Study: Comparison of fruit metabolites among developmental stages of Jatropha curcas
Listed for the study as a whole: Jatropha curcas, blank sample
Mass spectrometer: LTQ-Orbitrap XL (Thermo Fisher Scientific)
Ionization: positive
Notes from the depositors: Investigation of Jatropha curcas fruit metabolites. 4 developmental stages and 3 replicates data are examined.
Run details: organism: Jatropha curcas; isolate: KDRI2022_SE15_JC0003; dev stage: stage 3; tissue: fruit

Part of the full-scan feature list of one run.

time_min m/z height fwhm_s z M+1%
25.14 439.069 9.9e4 9 - -
25.17 141.959 8.5e4 219 - -
25.20 328.321 4.1e4 90 - -
25.23 132.004 1.6e5 506 - -
25.23 193.050 4.4e4 11 - -
25.23 436.342 3.7e4 67 - -
25.26 699.156 1.6e5 9 1 37
25.26 511.200 3.7e4 9 - -
25.29 130.008 2.0e5 161 - -
25.32 465.212 1.3e5 9 1 21
25.35 177.034 3.3e5 47 - -
25.35 201.993 8.0e4 544 - -
25.38 297.058 5.9e4 215 - -
25.38 496.195 4.6e4 7 2 43
25.38 235.169 4.1e4 11 - -
25.42 211.096 4.2e4 11 - -
25.42 431.168 4.1e4 8 - -
25.42 454.243 3.7e4 8 - -
25.48 235.175 6.7e4 45 - -
25.48 419.191 4.3e4 47 - -
25.54 517.264 9.8e4 7 - -
25.54 479.203 4.6e4 7 2 46
25.57 110.020 9.4e4 157 - -
25.60 452.241 4.5e4 9 - -
25.76 417.118 2.2e5 9 1 20
25.76 235.175 7.3e4 17 - -
25.79 347.185 3.6e5 11 1 22
25.79 392.243 7.7e4 11 - -
25.79 364.212 6.0e4 11 - -
25.89 208.191 4.5e4 13 - -
25.92 163.133 4.1e5 17 1 7
25.92 524.140 3.0e5 9 1 22
25.92 293.547 7.1e4 11 - -
25.92 507.113 6.8e4 9 1 23
25.92 107.070 5.3e4 17 - -
25.92 1063.970 5.2e4 9 - -
25.92 531.072 4.1e4 7 - -
25.95 299.076 7.0e4 9 - -
25.95 529.095 4.2e4 9 - -
25.95 301.533 3.9e4 9 - -
25.98 563.934 3.7e4 52 - -
26.01 130.526 5.1e4 93 - -
26.04 370.259 1.4e5 11 1 21
26.07 207.985 4.1e4 67 - -
26.10 509.217 4.3e4 7 - -
26.16 466.265 6.0e4 13 - -
26.23 342.264 1.3e5 9 1 20
26.23 102.034 9.3e4 816 - -
26.23 807.345 7.1e4 9 1 33
26.26 177.034 2.9e5 46 - -
26.26 415.198 6.6e4 22 - -
26.32 260.089 5.5e4 187 - -
26.35 515.263 6.7e4 5 - -
26.35 285.100 5.5e4 11 - -
26.35 599.212 5.1e4 9 1 36
26.35 534.936 5.0e4 33 - -
26.38 292.202 2.7e5 13 1 21
26.38 269.126 2.4e5 13 1 12
26.38 119.049 5.0e4 9 - -
26.38 622.175 4.8e4 11 1 26
26.38 481.317 4.6e4 9 - -
26.47 293.102 2.1e5 9 1 15
26.47 480.150 1.1e5 11 1 32
26.53 466.264 7.0e4 11 - -
26.56 235.175 8.3e4 34 - -
26.56 167.013 6.1e4 705 - -
26.59 235.185 8.8e4 142 - -
26.62 328.321 4.0e4 189 - -
26.66 177.034 2.3e5 13 - -
26.69 229.141 2.1e5 13 1 9
26.69 238.201 1.6e5 13 1 10
26.69 245.115 7.1e4 13 - -
26.72 151.097 8.2e4 19 - -
26.72 280.248 7.1e4 15 - -
26.81 361.164 4.0e4 8 - -
26.87 289.107 1.2e5 9 - -
26.87 110.020 8.1e4 197 - -
26.87 466.265 7.8e4 9 1 26
26.91 372.274 4.3e4 9 - -
26.97 341.232 3.8e4 13 - -
27.06 177.034 2.6e5 25 - -
27.10 342.300 4.5e4 185 - -
27.10 129.127 3.9e4 11 - -
27.16 331.154 2.0e5 9 1 23
27.22 177.034 2.4e5 13 - -
27.28 127.039 9.0e4 68 - -
27.31 235.187 5.1e4 17 - -
27.35 150.014 5.2e4 481 - -
27.35 131.052 3.9e4 168 - -
27.44 177.034 2.1e5 9 - -
27.47 235.175 1.1e5 17 - -
27.47 235.185 9.4e4 36 1 22
27.47 179.070 4.7e4 15 - -
27.53 569.238 3.8e4 9 - -
27.66 556.607 3.7e4 40 3 75
27.72 199.180 6.9e4 824 - -
27.75 177.034 2.3e5 15 - -
27.94 600.295 7.0e4 9 - -
27.98 1147.757 9.5e4 244 - -
28.04 235.175 5.1e4 17 - -
28.07 130.008 1.2e5 28 - -
28.07 207.102 1.2e5 11 - -
28.10 533.297 6.2e4 8 1 28
28.10 436.342 6.2e4 177 - -
28.16 1146.754 1.4e5 246 - -
28.16 1148.761 4.4e4 153 - -
28.29 102.090 3.7e4 11 - -
28.38 821.406 3.7e4 32 - -
28.42 235.169 4.3e4 15 - -
28.45 171.149 2.9e5 15 - -
28.45 345.060 4.4e4 9 - -
28.48 130.008 1.2e5 74 - -
28.48 858.309 3.9e4 9 - -
28.54 235.175 8.7e4 59 - -
28.64 247.133 5.7e4 11 - -
28.70 828.299 3.7e4 11 1 58
28.80 125.986 5.8e4 570 - -
28.89 794.315 8.1e4 9 1 48
28.92 177.034 1.8e5 32 - -
28.92 625.275 7.8e4 894 - -
29.08 235.186 8.2e4 100 - -
29.08 235.175 7.2e4 87 - -
29.11 287.055 4.7e4 13 1 22
29.14 600.295 7.2e4 9 1 22
29.20 177.034 1.8e5 138 - -
29.24 818.914 1.9e5 882 - -
29.36 171.149 3.2e5 53 - -
29.42 230.175 5.3e4 9 - -
29.65 535.271 4.2e4 30 - -
29.77 155.107 8.5e4 11 - -
29.80 173.117 1.0e5 11 - -
29.83 534.936 5.1e4 8 - -
29.96 235.169 5.2e4 8 - -
29.96 341.138 4.7e4 11 - -
30.03 213.149 4.3e5 12 1 12
30.03 195.138 3.2e5 12 1 17
30.03 374.290 2.8e5 10 1 21
30.03 399.196 2.3e5 12 1 16
30.03 679.439 2.3e5 8 1 42
30.03 204.606 1.7e5 12 2 25
30.03 657.457 1.7e5 8 1 44
30.03 352.248 1.5e5 10 1 19
30.03 367.188 1.4e5 12 1 18
30.03 681.415 1.4e5 8 1 31
30.03 1118.723 1.4e5 812 1 75
30.03 235.170 1.2e5 12 - -
30.03 383.151 1.0e5 12 1 22
30.03 674.484 9.1e4 8 1 22
30.03 974.528 8.9e4 12 2 108
30.03 235.175 7.8e4 25 - -
30.03 184.093 6.7e4 12 - -
30.03 505.352 5.6e4 8 - -
30.03 348.206 5.2e4 10 - -
30.03 193.099 4.7e4 12 - -
30.03 373.196 4.6e4 13 - -
30.03 196.618 4.3e4 12 2 21
30.03 621.436 4.1e4 8 1 38
30.03 695.404 4.0e4 8 - -
30.03 329.232 3.9e4 10 - -
30.06 211.169 1.1e5 13 - -
30.06 193.159 4.2e4 11 - -
30.09 834.407 7.0e4 505 - -
30.12 176.013 4.2e4 81 - -
30.15 415.198 7.7e4 23 - -
30.31 334.295 1.4e5 11 - -
30.43 216.196 4.2e4 9 - -
30.50 235.168 3.7e4 23 - -
30.56 145.122 5.6e4 9 - -
30.65 132.004 1.0e5 149 - -
30.65 411.951 3.9e4 24 2 44
30.69 235.185 7.3e4 38 1 18
30.72 532.303 4.0e4 7 - -
30.75 486.687 1.7e5 9 2 50
30.75 956.403 9.0e4 11 1 41
30.75 494.673 8.8e4 9 2 61
30.75 479.692 8.8e4 9 2 42
30.75 502.696 6.8e4 9 2 42
30.75 951.447 6.6e4 11 1 60
30.75 478.698 5.0e4 15 2 59
30.78 489.696 4.2e4 9 2 43
30.84 171.149 2.8e5 38 - -
30.87 237.187 8.7e4 920 - -
30.90 469.354 7.5e4 590 - -
30.94 553.261 5.4e4 24 - -
31.03 534.936 5.0e4 11 1 42
31.03 235.169 4.1e4 15 - -
31.31 348.274 4.3e5 13 1 19
31.31 195.138 2.1e5 11 1 12
31.31 205.614 6.6e4 11 2 24
31.34 295.227 3.1e5 11 1 18
31.34 213.148 2.4e5 11 1 14
31.34 313.237 9.7e4 13 1 11
31.34 353.230 8.8e4 11 1 19
31.34 401.211 5.9e4 11 - -
31.44 171.149 2.7e5 19 - -
31.53 175.090 4.5e4 288 - -
31.63 235.187 5.8e4 19 - -
31.66 235.169 4.5e4 25 - -
31.69 269.175 9.7e4 11 1 13
31.72 235.186 9.0e4 83 - -
31.72 293.211 3.7e4 11 1 25
31.75 244.191 3.9e5 11 1 15
31.75 226.180 7.0e4 11 - -
31.75 125.986 5.3e4 102 - -
31.75 130.526 3.7e4 55 - -
31.81 535.271 4.5e4 15 - -
31.81 151.039 4.4e4 66 - -
32.07 235.186 7.8e4 98 - -
32.07 534.936 5.4e4 21 - -
32.16 415.448 6.3e4 72 - -
32.19 102.128 2.1e5 874 - -
32.19 130.008 6.9e4 55 - -
32.19 535.270 4.2e4 15 - -
32.29 553.595 4.5e4 28 - -
32.45 235.176 8.6e4 74 - -
32.70 235.174 7.3e4 74 - -
32.73 104.107 1.2e5 13 - -
32.76 289.237 4.5e4 11 - -
32.86 431.255 4.5e4 72 - -
32.89 191.164 1.6e5 13 - -
32.92 235.175 8.1e4 36 - -
32.95 214.180 8.0e4 25 - -
32.98 309.206 4.0e4 13 - -
32.98 541.948 3.7e4 64 - -
33.01 466.292 7.7e4 66 - -
33.01 235.168 4.0e4 8 - -
33.11 158.003 3.3e5 8 - -
33.14 449.266 2.3e5 66 1 26
33.36 158.003 3.1e5 116 - -
33.46 534.936 6.1e4 13 - -
33.52 235.169 3.9e4 19 - -
33.55 811.919 3.4e5 891 - -
33.58 125.986 4.6e4 204 - -
33.61 535.271 4.7e4 22 - -
33.67 551.351 1.3e5 463 - -
33.70 288.290 4.5e4 9 - -
33.74 236.178 6.8e4 661 - -
33.74 235.175 6.6e4 36 - -
33.83 316.285 1.4e5 10 1 15
33.86 546.612 4.7e4 142 - -
33.96 546.278 1.3e5 324 - -
33.99 275.200 7.2e4 10 1 14
33.99 360.274 6.7e4 21 1 32
33.99 293.211 4.5e4 11 - -
33.99 227.164 3.7e4 13 - -
34.02 304.284 5.9e4 9 - -
34.02 325.237 5.0e4 10 1 17
34.02 307.227 4.6e4 11 - -
34.15 453.280 1.0e5 63 - -
34.18 205.143 2.6e5 13 1 12
34.18 227.125 6.2e4 13 - -
34.18 222.170 4.4e4 13 - -
34.21 250.201 4.4e4 13 - -
34.27 223.096 5.8e4 11 - -
34.27 237.102 4.0e4 67 - -
34.30 452.277 4.4e5 69 - -
34.33 337.274 2.4e5 81 1 24
34.33 316.284 1.6e5 11 1 21
34.33 457.232 1.3e5 71 1 23
34.33 235.185 9.1e4 26 - -
34.33 235.175 7.5e4 56 - -
34.33 1027.537 6.0e4 69 1 69
34.36 417.240 3.2e5 71 1 25
34.39 473.206 4.3e4 58 - -
34.42 112.087 7.8e4 457 - -
34.42 869.494 5.8e4 52 - -
34.51 1028.038 5.9e4 71 - -
34.51 110.020 5.7e4 175 - -
34.51 821.405 4.0e4 28 - -
34.57 343.295 7.4e4 15 1 30
34.61 304.285 4.0e4 9 - -
34.64 345.060 8.0e4 11 1 27
34.64 324.217 3.9e4 11 - -
34.67 541.281 3.7e5 535 - -
34.70 235.175 7.3e4 36 - -
34.73 235.186 7.5e4 54 - -
34.79 415.448 6.7e4 17 - -
34.82 464.421 1.0e5 13 1 35
34.82 459.488 5.6e4 10 - -
34.92 509.287 5.6e4 30 1 25
34.95 1139.652 1.5e5 452 - -
35.05 199.133 5.6e4 13 - -
35.14 228.269 9.0e4 29 1 24
35.17 223.064 1.0e5 11 - -
35.24 213.149 1.6e5 11 1 13
35.24 195.138 1.1e5 11 - -
35.24 235.186 8.7e4 47 1 20
35.24 535.271 3.8e4 39 - -
35.39 235.175 8.9e4 40 - -
35.49 235.175 7.4e4 65 - -
35.58 273.254 1.4e5 19 1 15
35.58 553.595 4.7e4 43 - -
35.61 250.178 1.0e5 22 1 16
35.61 266.152 4.2e4 19 - -
35.70 1126.688 3.7e4 232 - -
35.74 545.944 1.3e5 469 - -
35.74 235.186 7.5e4 28 1 20
35.74 318.300 7.2e4 11 - -
35.77 235.174 6.5e4 22 - -
35.86 546.319 2.2e5 15 1 27
35.99 1140.655 9.0e4 443 - -
36.11 235.176 5.5e4 25 - -
36.14 821.907 3.8e4 25 - -
36.17 115.112 9.0e4 10 - -
36.17 249.212 6.1e4 17 - -
36.21 287.162 2.9e5 19 1 16
36.21 173.154 2.5e5 17 1 12
36.24 350.290 5.0e4 17 - -
36.27 407.256 8.5e4 65 - -
36.27 534.936 6.4e4 10 3 86
36.27 249.200 4.6e4 21 - -
36.31 293.211 3.7e5 14 1 16
36.31 541.615 1.3e5 427 - -
36.34 328.248 4.1e5 12 1 20
36.34 275.200 2.0e5 12 1 16
36.34 333.203 1.4e5 14 1 18
36.34 349.177 9.4e4 12 - -
36.37 356.279 1.2e5 12 1 23
36.37 350.175 5.3e4 12 2 45
36.40 699.356 4.0e5 12 1 43
36.40 515.321 1.9e5 12 1 31
36.40 358.164 1.6e5 12 2 25
36.40 715.330 1.1e5 12 1 48
36.40 335.258 7.6e4 12 - -
36.40 1148.599 6.8e4 12 2 82
36.44 366.150 7.5e4 12 2 50
36.44 309.206 3.8e4 12 - -
36.47 556.607 4.1e4 31 - -
36.50 553.261 5.7e4 22 - -
36.63 171.149 1.9e5 81 - -
36.71 1124.681 3.8e5 515 1 37
36.71 158.154 7.3e4 10 - -
36.71 235.175 6.3e4 36 - -
36.74 235.186 7.2e4 44 - -
36.77 254.083 7.8e4 10 - -
36.77 253.045 3.7e4 10 - -
36.80 253.073 3.5e5 7 1 11
36.80 253.099 3.0e5 8 1 16
36.80 253.098 1.9e5 11 1 26
36.80 253.057 9.6e4 10 - -
36.80 253.112 8.3e4 8 - -
36.80 253.063 7.6e4 13 - -
36.80 527.147 6.2e4 7 1 38
36.80 254.076 6.1e4 7 - -
36.80 253.119 4.8e4 13 - -
36.80 577.410 3.9e4 11 - -
36.80 252.154 3.8e4 13 - -
36.80 254.023 3.7e4 11 - -
36.82 861.360 8.2e4 10 1 55
36.85 254.095 1.3e5 11 - -
36.85 253.105 1.1e5 13 - -
36.85 253.068 1.0e5 13 - -
36.85 253.103 1.0e5 16 - -
36.88 253.093 3.5e5 13 1 16
36.88 253.078 2.5e5 15 1 15
36.88 253.075 1.7e5 13 1 23
36.88 253.116 5.8e4 10 - -
36.93 1195.168 9.8e4 18 - -
36.95 1194.667 1.7e5 18 1 25
36.95 384.255 1.2e5 17 2 45
36.95 1178.715 8.3e4 14 1 26
36.98 411.215 3.3e5 18 1 12
36.98 395.240 2.8e5 20 2 44
36.98 794.463 2.1e5 15 2 83
36.98 767.449 1.8e5 11 1 36
36.98 1170.729 1.7e5 14 1 16
36.98 767.587 8.9e4 14 1 46
36.98 1162.740 8.1e4 14 - -
36.98 767.604 8.1e4 15 1 64
36.98 767.393 7.6e4 12 1 43
36.98 1171.230 7.3e4 14 - -
36.98 779.983 4.1e4 14 - -
37.00 767.470 4.2e5 12 1 53
37.00 767.542 3.7e5 15 1 59
37.00 768.526 3.0e5 15 1 21
37.00 767.458 1.9e5 15 1 35
37.00 768.472 1.9e5 12 1 30
37.00 749.492 1.6e5 9 1 50
37.00 778.488 1.5e5 15 2 97
37.00 767.420 1.0e5 12 1 31
37.00 767.365 8.6e4 9 - -
37.00 767.385 8.3e4 8 1 39
37.00 731.476 7.9e4 6 - -
37.00 1150.753 7.8e4 9 2 121
37.00 854.572 5.6e4 14 1 49
37.00 396.736 4.5e4 24 - -
37.00 749.478 3.9e4 6 - -
37.03 786.477 3.9e5 15 2 101
37.03 798.546 2.8e5 15 1 44
37.03 1177.712 8.6e4 14 2 137
37.03 768.442 8.1e4 14 1 26
37.03 170.445 7.3e4 9 - -
37.03 170.557 5.9e4 8 - -
37.03 1161.737 5.5e4 12 2 174
37.03 787.981 5.3e4 15 - -
37.03 772.462 4.4e4 12 - -
37.03 762.591 4.4e4 12 - -
37.03 767.297 3.9e4 9 3 151
37.03 636.388 3.9e4 11 - -
37.03 328.248 3.7e4 12 - -
